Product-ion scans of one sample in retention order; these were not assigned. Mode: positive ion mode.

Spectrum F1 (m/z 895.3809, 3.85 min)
vs [above 70% of base peak]: 603.2465; 603.7513 | s [30-70%]: 604.2478 | m [10-30%]: 147.0448; 438.2384; 530.7290; 604.7482; 622.2198 | w [below 10%]: 218.1142; 292.2047

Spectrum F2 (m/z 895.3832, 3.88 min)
vs [above 70% of base peak]: 603.2487; 603.7506 | s [30-70%]: 604.2505 | m [10-30%]: 147.0448; 204.1017; 438.2368; 604.7510; 622.2189 | w [below 10%]: 421.2102; 623.2231

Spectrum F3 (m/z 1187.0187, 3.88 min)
vs [above 70% of base peak]: 603.2469; 606.2542 | s [30-70%]: 603.7478 | m [10-30%]: 604.2480; 607.2584 | w [below 10%]: 438.2372; 530.2344; 604.7522; 605.2476; 622.2167

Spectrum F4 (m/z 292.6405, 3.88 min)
vs [above 70% of base peak]: 147.0451 | m [10-30%]: 119.0501; 148.0482; 204.1020 | w [below 10%]: 218.1175; 275.1757

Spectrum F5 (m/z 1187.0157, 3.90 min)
vs [above 70% of base peak]: 606.2553 | m [10-30%]: 603.2495; 603.7453; 607.2566 | w [below 10%]: 604.2469; 604.7512; 636.2593

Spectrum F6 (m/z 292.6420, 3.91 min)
vs [above 70% of base peak]: 147.0447 | m [10-30%]: 119.0501; 204.1018 | w [below 10%]: 91.0543; 120.0531; 148.0479; 149.0490; 205.1036; 218.1178; 275.1737

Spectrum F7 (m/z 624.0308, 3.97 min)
vs [above 70% of base peak]: 622.0287 | m [10-30%]: 540.0047 | w [below 10%]: 331.9533; 393.9714; 413.9799; 455.9863; 475.9927; 477.9898; 558.0164; 624.0337

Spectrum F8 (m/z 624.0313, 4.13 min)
vs [above 70% of base peak]: 622.0291 | m [10-30%]: 540.0049 | w [below 10%]: 331.9512; 393.9709; 413.9774; 455.9868; 475.9908; 477.9878; 558.0141; 624.0339

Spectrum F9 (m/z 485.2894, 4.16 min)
vs [above 70% of base peak]: 412.2814 | s [30-70%]: 337.2527 | m [10-30%]: 158.0825; 209.1301; 295.2056; 319.2404; 413.2856; 414.2917; 430.2961; 470.2891

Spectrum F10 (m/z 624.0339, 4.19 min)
vs [above 70% of base peak]: 622.0285 | m [10-30%]: 540.0051 | w [below 10%]: 289.9401; 331.9533; 393.9690; 415.9711; 455.9867; 475.9933; 477.9881; 558.0167

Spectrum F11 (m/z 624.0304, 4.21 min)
vs [above 70% of base peak]: 622.0289 | m [10-30%]: 540.0060 | w [below 10%]: 393.9693; 413.9767; 415.9706; 455.9887; 475.9919; 477.9878; 558.0133; 624.0311

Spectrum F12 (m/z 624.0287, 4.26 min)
vs [above 70% of base peak]: 622.0291 | m [10-30%]: 540.0049 | w [below 10%]: 331.9545; 393.9688; 413.9782; 415.9739; 455.9864; 477.9886; 558.0155; 624.0286

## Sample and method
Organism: Solanum lycopersicum
Acquired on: maXis
Material: flower
Method: maXis QTOF, C18, positive mode
Data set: 3D Nightshade MaXis
